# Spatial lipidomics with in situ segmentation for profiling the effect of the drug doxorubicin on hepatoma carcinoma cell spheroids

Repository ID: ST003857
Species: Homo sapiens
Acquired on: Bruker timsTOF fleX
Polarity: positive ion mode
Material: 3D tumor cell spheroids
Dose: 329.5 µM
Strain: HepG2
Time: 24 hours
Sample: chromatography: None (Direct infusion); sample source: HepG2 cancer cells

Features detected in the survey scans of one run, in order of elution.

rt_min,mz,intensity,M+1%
11.73,706.529,4.4e3,36
11.75,273.036,1.2e4,14
11.76,782.558,1.3e4,45
11.77,273.036,7.7e3,15
11.78,754.526,5.8e3,-
11.78,760.575,1.7e4,48
11.78,732.545,1.2e4,40
11.78,786.591,1.1e4,52
11.78,273.036,8.6e3,16
11.78,758.560,7.0e3,46
11.79,808.573,6.3e3,47
11.79,732.544,9.7e3,43
11.80,758.560,5.4e3,46
11.80,361.967,4.1e3,36
11.80,395.111,4.7e3,18
11.81,760.575,8.8e3,-
11.81,732.544,8.0e3,44
11.81,758.560,5.4e3,46
11.81,786.591,5.2e3,52
11.82,273.036,1.9e4,15
11.82,457.014,8.4e3,-
11.82,294.963,4.2e3,-
11.83,361.967,5.0e3,39
11.84,395.111,9.4e3,14
11.84,527.152,8.2e3,22
11.84,381.074,5.9e3,14
11.84,535.090,4.8e3,20
11.84,501.115,4.2e3,23
11.86,273.036,1.7e4,16
11.86,361.968,4.1e3,-
11.87,273.036,9.1e3,17
11.88,273.036,1.1e4,21
11.89,760.575,1.4e4,41
11.89,786.591,6.9e3,-
11.89,706.529,4.1e3,49
11.89,732.544,1.2e4,44
11.89,782.557,1.1e4,-
11.89,758.560,7.0e3,41
11.89,808.573,5.8e3,48
11.90,754.526,6.1e3,-
11.90,783.561,5.3e3,-
11.90,273.035,1.1e4,16
11.91,457.014,4.3e3,-
11.94,760.575,2.0e4,44
11.94,273.036,1.6e4,15
11.94,732.544,1.3e4,40
11.94,786.591,1.1e4,51
11.94,758.560,7.3e3,49
11.94,808.573,5.2e3,51
11.94,361.967,5.0e3,-
11.96,395.111,4.3e3,18
11.96,273.036,1.7e4,-
11.96,361.967,4.1e3,-
11.97,760.575,1.1e4,42
11.97,732.544,1.1e4,47
11.97,361.967,9.6e3,33
11.97,758.560,6.9e3,45
11.97,786.591,6.3e3,52
11.97,395.111,8.9e3,14
11.97,457.014,4.5e3,-
11.97,381.075,4.4e3,-
11.98,457.014,4.4e3,-
11.99,361.967,7.3e3,38
11.99,527.152,6.8e3,22
11.99,535.090,4.0e3,19
11.99,501.115,4.0e3,-
12.02,184.070,2.0e4,-
12.02,760.575,1.1e4,43
12.02,732.544,9.6e3,43
12.02,786.591,7.3e3,45
12.02,758.560,6.0e3,43
12.05,457.014,7.5e3,-
12.05,732.544,1.0e4,44
12.05,273.036,9.5e3,16
12.05,786.591,6.3e3,54
12.05,758.560,5.5e3,44
12.05,496.716,6.5e3,-
12.05,381.813,5.4e3,-
12.06,366.104,9.7e3,-
12.06,754.526,5.8e3,46
12.06,808.573,5.4e3,-
12.06,780.542,4.0e3,43
12.07,457.013,4.3e3,-
12.08,760.575,1.6e4,46
12.08,782.557,1.1e4,45
12.08,786.591,8.1e3,-
12.08,733.548,5.3e3,55
12.08,754.526,4.7e3,46
12.11,395.111,4.3e3,19
12.11,273.036,2.1e4,-
12.11,732.545,1.1e4,-
12.11,758.560,7.0e3,-
12.11,361.967,6.4e3,37
12.11,433.233,3.9e3,33
12.12,760.576,7.2e3,44
12.12,732.545,6.4e3,43
12.12,786.591,4.1e3,-
12.13,527.152,5.1e3,-
12.13,457.014,8.1e3,-
12.14,273.036,2.2e4,17
12.14,184.070,1.9e4,6
12.14,361.967,5.7e3,-
12.16,395.111,7.1e3,-
12.17,734.558,4.1e3,32
12.18,758.560,8.2e3,48
12.18,760.575,1.6e4,48
12.18,732.545,1.4e4,48
12.18,786.591,9.8e3,46
12.19,782.557,1.2e4,40
12.19,754.526,7.5e3,49
12.19,808.573,7.0e3,51
12.19,395.111,5.0e3,-
12.19,780.542,4.6e3,53
12.19,732.545,1.1e4,47
12.19,706.529,4.7e3,34
12.19,273.036,1.7e4,16
12.21,754.526,6.3e3,47
12.21,457.014,4.0e3,-
12.21,732.544,1.4e4,43
12.21,273.036,1.2e4,16
12.21,786.591,7.3e3,45
12.21,758.560,7.1e3,45
12.21,761.579,6.4e3,-
12.22,783.561,4.9e3,-
12.23,760.575,1.4e4,41
12.24,782.557,1.0e4,44
12.24,754.526,5.3e3,45
12.24,732.545,1.0e4,44
12.24,786.591,7.5e3,48
12.24,758.560,5.8e3,47
12.25,457.013,4.3e3,-
12.25,808.573,4.9e3,-
12.26,273.036,1.7e4,17
12.26,395.111,4.6e3,14
12.27,760.575,1.0e4,47
12.27,732.545,9.4e3,40
12.27,361.967,7.8e3,40
12.27,786.591,5.6e3,49
12.27,758.560,5.6e3,39
12.27,433.233,4.5e3,30
12.27,247.085,4.0e3,17
12.28,527.152,6.0e3,22
12.28,457.014,5.4e3,-
12.29,273.036,1.4e4,-
12.29,457.014,4.5e3,16
12.29,361.967,5.2e3,-
12.32,395.111,8.1e3,15
12.32,365.125,5.3e3,-
12.32,203.049,4.5e3,10
12.34,760.575,1.4e4,44
12.34,732.544,1.1e4,46
12.34,782.557,9.4e3,50
12.34,786.591,8.8e3,47
12.34,758.560,6.9e3,47
12.34,808.573,6.9e3,46
12.34,754.526,5.9e3,46
12.34,780.542,4.6e3,42
12.35,382.821,1.1e4,-
12.35,496.715,9.2e3,-
12.35,381.813,5.7e3,-
12.35,273.036,1.0e4,13
12.36,457.013,4.5e3,-
12.37,732.545,9.9e3,48
12.37,273.036,7.6e3,15
12.37,786.591,5.7e3,57
12.37,758.560,5.5e3,46
12.37,782.557,1.0e4,-
12.37,754.526,6.6e3,43
12.37,808.573,5.7e3,49
12.38,760.575,1.3e4,47
12.38,783.561,4.9e3,66
12.38,457.014,4.6e3,-
12.38,273.035,1.0e4,15
12.39,760.575,1.3e4,43
12.39,782.558,8.0e3,52
12.39,754.526,5.1e3,45
12.39,733.548,4.0e3,-
12.40,732.544,9.1e3,-
12.40,786.591,7.1e3,50
12.40,758.560,5.6e3,-
12.40,808.573,4.8e3,55
12.41,273.036,1.7e4,16
12.41,361.967,4.3e3,-
12.42,184.070,2.0e4,-
12.42,760.575,1.2e4,43
12.42,732.545,1.0e4,45
12.42,361.967,6.7e3,32
12.42,786.591,6.0e3,54
12.42,758.560,5.9e3,47
12.44,239.103,4.2e3,11
12.44,527.152,7.2e3,23
12.47,365.125,4.5e3,-
12.47,395.111,7.1e3,13
12.47,203.050,3.9e3,-
12.47,273.036,1.3e4,17
12.49,808.573,7.2e3,47
12.49,780.542,4.5e3,-
12.49,732.545,1.7e4,41
12.49,786.591,1.3e4,53
12.49,758.560,1.0e4,50
12.49,273.036,1.0e4,-
12.50,457.014,4.8e3,17
12.51,754.526,6.9e3,-
12.51,395.111,4.9e3,14
12.51,381.813,4.5e3,-
12.51,760.576,2.1e4,45
12.51,782.557,1.3e4,45
12.51,706.529,6.1e3,43
12.51,788.604,4.2e3,36
12.51,734.557,4.1e3,31
12.51,810.588,4.0e3,46
12.51,273.036,1.4e4,14
12.52,273.036,8.2e3,-
12.53,760.575,1.3e4,44
12.53,782.557,1.1e4,46
12.53,732.545,8.9e3,44
12.53,786.591,6.1e3,45
12.53,754.526,5.6e3,43
12.53,808.573,5.1e3,48
12.53,758.560,5.1e3,43
12.53,273.036,5.0e3,13
12.53,184.070,2.2e4,6
12.54,760.575,1.6e4,43
12.54,732.545,1.1e4,47
12.54,782.558,1.0e4,46
12.54,786.591,9.3e3,44
12.54,754.526,5.8e3,44
12.54,808.573,5.7e3,43
12.54,758.560,5.7e3,-
12.55,273.036,1.2e4,-
12.55,457.013,4.5e3,-
12.56,496.716,2.2e4,-
12.56,382.821,1.8e4,-
12.56,381.813,1.2e4,-
12.56,495.708,7.4e3,-
12.56,364.810,4.8e3,-
12.58,184.070,1.5e4,-
12.58,273.036,1.5e4,17
12.58,786.591,6.0e3,43
12.58,361.968,4.9e3,-
12.58,760.575,1.0e4,45
12.58,732.544,8.3e3,46
12.58,758.560,4.8e3,49
12.59,527.152,6.5e3,18
12.59,239.103,5.3e3,-
12.62,395.111,7.7e3,19
12.62,203.049,4.1e3,9
12.64,273.035,1.1e4,17
12.64,733.548,5.3e3,-
12.64,760.575,1.5e4,45
12.64,732.544,1.3e4,-
12.64,786.590,1.1e4,49
12.64,758.560,8.7e3,42
12.66,273.036,1.7e4,15
12.66,361.967,4.2e3,32
12.66,782.557,1.3e4,-
12.66,780.541,4.3e3,-
12.67,760.575,1.9e4,46
12.67,732.544,1.4e4,41
12.67,273.036,1.1e4,15
12.67,786.591,9.2e3,49
12.67,754.526,7.1e3,41
12.67,758.559,6.7e3,55
12.67,808.573,6.4e3,45
12.67,783.561,5.3e3,74
12.67,706.528,4.5e3,40
12.67,788.604,4.3e3,37
12.69,733.548,4.0e3,-
12.69,395.111,5.6e3,14
12.70,782.557,1.1e4,46
12.70,754.526,7.6e3,39
12.71,760.575,1.2e4,45
12.71,732.544,9.2e3,47
12.71,786.590,7.9e3,42
12.71,808.573,5.9e3,44
12.71,758.560,5.8e3,44
12.72,184.070,2.1e4,7
12.72,273.035,1.4e4,17
12.72,360.701,4.2e3,-
12.73,184.070,1.5e4,-
12.73,760.575,9.8e3,44
12.73,732.544,7.8e3,-
12.73,501.115,6.3e3,21
12.73,786.590,5.7e3,48
12.73,782.558,4.3e3,-
12.74,758.559,4.8e3,47
12.75,273.036,1.8e4,-
12.76,527.151,4.1e3,-
12.76,361.967,5.7e3,34
12.77,395.111,7.7e3,17
12.78,273.036,1.8e4,15
12.78,361.967,4.4e3,36
12.79,273.036,1.2e4,15
12.80,786.591,8.3e3,51
12.80,395.111,4.6e3,-
12.80,808.573,6.0e3,-
12.81,273.036,1.0e4,17
12.82,760.575,1.6e4,47
12.82,732.544,1.4e4,43
12.82,782.557,1.2e4,48
12.82,758.560,7.0e3,44
12.82,706.529,4.7e3,37
12.83,754.526,6.5e3,43
12.83,457.014,3.9e3,-
12.84,457.014,7.2e3,-
12.85,760.575,1.5e4,-
12.85,732.544,1.2e4,43
12.86,273.035,8.5e3,15
12.86,786.590,8.3e3,55
12.86,758.560,6.2e3,42
12.87,184.070,2.0e4,-
12.87,273.036,1.8e4,15
12.87,250.916,5.1e3,-
12.91,527.152,5.6e3,15
12.91,361.967,5.2e3,38
12.91,367.106,5.1e3,10
12.93,395.111,6.5e3,-
12.93,273.036,1.8e4,15
12.95,457.014,4.6e3,-
12.95,273.036,1.0e4,15
12.95,732.544,1.1e4,48
12.95,786.590,1.0e4,45
12.95,758.560,7.2e3,48
12.95,761.579,6.8e3,-
12.95,808.573,6.1e3,43
12.98,273.036,1.2e4,15
12.98,457.014,4.0e3,-
13.00,395.111,5.8e3,17
13.00,457.014,5.0e3,-
13.01,760.575,1.5e4,45
13.01,782.557,1.2e4,50
13.01,732.544,1.1e4,47
13.01,786.591,8.1e3,48
13.01,754.526,7.4e3,48
13.01,808.573,6.6e3,49
13.01,758.560,6.1e3,46
13.01,780.542,4.5e3,42
13.01,273.036,9.2e3,17
13.01,382.821,1.6e4,-
13.01,381.813,1.0e4,-
13.01,457.014,8.0e3,-
13.03,273.036,1.7e4,-
13.04,273.036,2.1e4,-
13.04,247.085,4.4e3,-
13.06,273.036,2.3e4,18
13.06,527.152,6.1e3,-
13.06,361.967,6.1e3,29
13.06,299.072,3.9e3,-
13.10,273.036,1.1e4,-
13.10,787.595,4.2e3,-
13.10,808.573,7.9e3,47
13.10,758.560,6.9e3,-
13.11,786.591,8.8e3,-
13.11,780.542,5.4e3,41
13.12,496.716,1.6e4,8
13.12,382.821,1.3e4,9
13.12,381.813,7.2e3,-
13.12,495.708,5.4e3,-
13.12,457.014,3.9e3,-
13.14,395.111,5.3e3,16
13.14,382.821,4.0e3,-
13.14,754.526,7.1e3,-
13.15,760.575,1.6e4,46
13.15,782.557,1.3e4,44
13.15,732.544,1.1e4,49
13.15,706.529,4.7e3,-
13.16,457.014,4.7e3,-
13.16,273.035,9.3e3,18
13.18,184.070,2.2e4,7
13.18,732.545,9.3e3,50
13.18,758.560,6.4e3,-
13.18,361.967,4.4e3,-
13.18,395.111,5.1e3,19
13.18,367.106,4.3e3,12
13.19,457.014,4.2e3,-
13.19,273.036,2.2e4,13
13.19,732.545,6.5e3,40
13.19,361.967,4.7e3,39
13.19,758.560,4.3e3,-
13.19,184.070,1.6e4,-
13.19,760.576,7.6e3,-
13.19,786.591,4.4e3,50
13.22,527.152,5.0e3,23
13.22,273.036,1.3e4,18
13.22,361.967,4.6e3,38
13.22,395.111,4.9e3,-
13.23,535.090,6.8e3,20
13.25,273.035,1.1e4,17
13.25,786.591,8.0e3,50
13.25,758.559,5.8e3,52
13.25,395.111,4.3e3,16
13.28,760.575,1.2e4,45
13.28,273.036,1.1e4,17
13.28,732.544,1.1e4,44
13.28,782.557,9.3e3,55
13.28,754.526,6.0e3,58
13.28,758.560,5.8e3,43
13.28,808.573,4.9e3,-
13.28,395.111,4.4e3,13
13.29,273.036,8.0e3,-
